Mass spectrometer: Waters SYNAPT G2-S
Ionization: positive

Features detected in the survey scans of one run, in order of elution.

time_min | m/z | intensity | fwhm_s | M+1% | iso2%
10.17 | 391.157 | 2.2e2 | 28 | - | -
10.23 | 401.210 | 1.3e3 | 25 | - | -
10.23 | 301.162 | 9.6e2 | 193 | - | -
10.23 | 691.486 | 5.1e2 | 23 | - | -
10.23 | 285.131 | 4.9e2 | 96 | - | -
10.23 | 199.095 | 3.4e2 | 109 | - | -
10.23 | 279.156 | 3.4e2 | 96 | - | -
10.23 | 241.105 | 3.2e2 | 101 | - | -
10.23 | 388.851 | 3.2e2 | 60 | - | -
10.23 | 351.254 | 2.7e2 | 35 | - | -
10.31 | 427.339 | 1.8e3 | 16 | - | -
10.31 | 471.365 | 1.3e3 | 28 | - | -
10.31 | 384.845 | 5.1e2 | 101 | - | -
10.31 | 135.092 | 3.8e2 | 77 | - | -
10.31 | 443.182 | 3.6e2 | 25 | - | -
10.31 | 284.824 | 3.4e2 | 65 | - | -
10.31 | 235.130 | 3.3e2 | 76 | - | -
10.31 | 472.811 | 3.2e2 | 61 | - | -
10.31 | 349.179 | 2.7e2 | 21 | - | -
10.31 | 126.067 | 2.6e2 | 137 | - | -
10.37 | 315.178 | 1.3e3 | 240 | - | -
10.37 | 213.147 | 1.1e3 | 257 | - | -
10.37 | 280.097 | 6.0e2 | 68 | - | -
10.37 | 427.209 | 5.4e2 | 36 | - | -
10.37 | 137.072 | 4.2e2 | 88 | - | -
10.37 | 114.092 | 3.8e2 | 141 | - | -
10.37 | 134.097 | 3.4e2 | 53 | - | -
10.37 | 204.124 | 3.0e2 | 72 | - | -
10.37 | 612.186 | 2.4e2 | 25 | - | -
10.45 | 361.147 | 1.4e3 | 248 | - | -
10.45 | 158.097 | 1.0e3 | 129 | - | -
10.45 | 336.837 | 7.1e2 | 88 | - | -
10.45 | 287.147 | 4.7e2 | 134 | - | -
10.45 | 489.195 | 4.6e2 | 81 | - | -
10.45 | 126.078 | 3.7e2 | 149 | - | -
10.45 | 152.082 | 3.6e2 | 88 | - | -
10.45 | 359.199 | 3.1e2 | 33 | - | -
10.45 | 520.822 | 2.3e2 | 28 | - | -
10.45 | 122.072 | 2.2e2 | 20 | - | -
10.51 | 289.070 | 4.1e2 | 61 | - | -
10.51 | 530.846 | 4.0e2 | 40 | - | -
10.51 | 167.118 | 3.4e2 | 88 | - | -
10.51 | 818.766 | 3.2e2 | 48 | - | -
10.51 | 488.786 | 3.1e2 | 56 | - | -
10.51 | 770.850 | 2.7e2 | 76 | - | -
10.51 | 261.148 | 2.7e2 | 48 | - | -
10.51 | 299.112 | 2.3e2 | 33 | - | -
10.56 | 230.248 | 1.3e3 | 241 | - | -
10.56 | 245.136 | 5.3e2 | 84 | - | -
10.56 | 326.888 | 4.8e2 | 32 | - | -
10.56 | 164.144 | 4.6e2 | 168 | - | -
10.56 | 307.187 | 4.2e2 | 32 | - | -
10.56 | 153.068 | 3.9e2 | 61 | - | -
10.56 | 172.153 | 3.4e2 | 124 | - | -
10.56 | 175.124 | 2.9e2 | 88 | - | -
10.64 | 588.808 | 4.0e2 | 68 | - | -
10.64 | 401.144 | 4.0e2 | 25 | - | -
10.64 | 488.869 | 3.1e2 | 36 | - | -
10.64 | 546.819 | 2.7e2 | 40 | - | -
10.70 | 409.271 | 2.3e3 | 16 | - | -
10.70 | 162.103 | 8.7e2 | 228 | - | -
10.70 | 354.285 | 6.8e2 | 145 | - | -
10.70 | 634.876 | 4.3e2 | 89 | - | -
10.70 | 360.362 | 4.0e2 | 88 | - | -
10.70 | 329.156 | 3.6e2 | 84 | - | -
10.70 | 180.102 | 3.5e2 | 56 | - | -
10.70 | 274.098 | 3.0e2 | 56 | - | -
10.70 | 257.100 | 2.9e2 | 28 | - | -
10.70 | 325.198 | 2.9e2 | 36 | - | -
10.70 | 163.087 | 2.7e2 | 31 | - | -
10.70 | 283.228 | 2.5e2 | 28 | - | -
10.78 | 148.113 | 6.3e2 | 128 | - | -
10.78 | 274.171 | 5.5e2 | 96 | - | -
10.78 | 190.134 | 3.9e2 | 61 | - | -
10.78 | 290.074 | 3.8e2 | 56 | - | -
10.78 | 642.817 | 3.1e2 | 56 | - | -
10.78 | 831.674 | 2.9e2 | 69 | - | -
10.78 | 782.734 | 2.8e2 | 43 | - | -
10.78 | 352.810 | 2.6e2 | 28 | - | -
10.78 | 377.177 | 2.6e2 | 36 | - | -
10.78 | 184.980 | 1.8e2 | 35 | - | -
10.84 | 708.807 | 5.1e2 | 99 | - | -
10.84 | 303.105 | 5.0e2 | 180 | - | -
10.84 | 422.883 | 3.3e2 | 41 | - | -
10.84 | 464.860 | 2.9e2 | 44 | - | -
10.84 | 494.818 | 2.5e2 | 44 | - | -
10.84 | 465.171 | 2.1e2 | 28 | - | -
10.91 | 724.778 | 5.2e2 | 64 | - | -
10.91 | 421.147 | 5.1e2 | 189 | - | -
10.91 | 151.124 | 4.8e2 | 205 | - | -
10.91 | 221.163 | 3.5e2 | 63 | - | -
10.91 | 228.232 | 3.2e2 | 64 | - | -
10.91 | 151.097 | 3.1e2 | 20 | - | -
10.91 | 152.107 | 3.0e2 | 64 | - | -
10.91 | 136.049 | 2.6e2 | 53 | - | -
10.91 | 317.136 | 2.5e2 | 28 | - | -
10.97 | 201.074 | 1.5e3 | 248 | - | -
10.97 | 136.112 | 9.8e2 | 104 | - | -
10.97 | 151.087 | 4.9e2 | 157 | - | -
10.97 | 166.109 | 4.1e2 | 173 | - | -
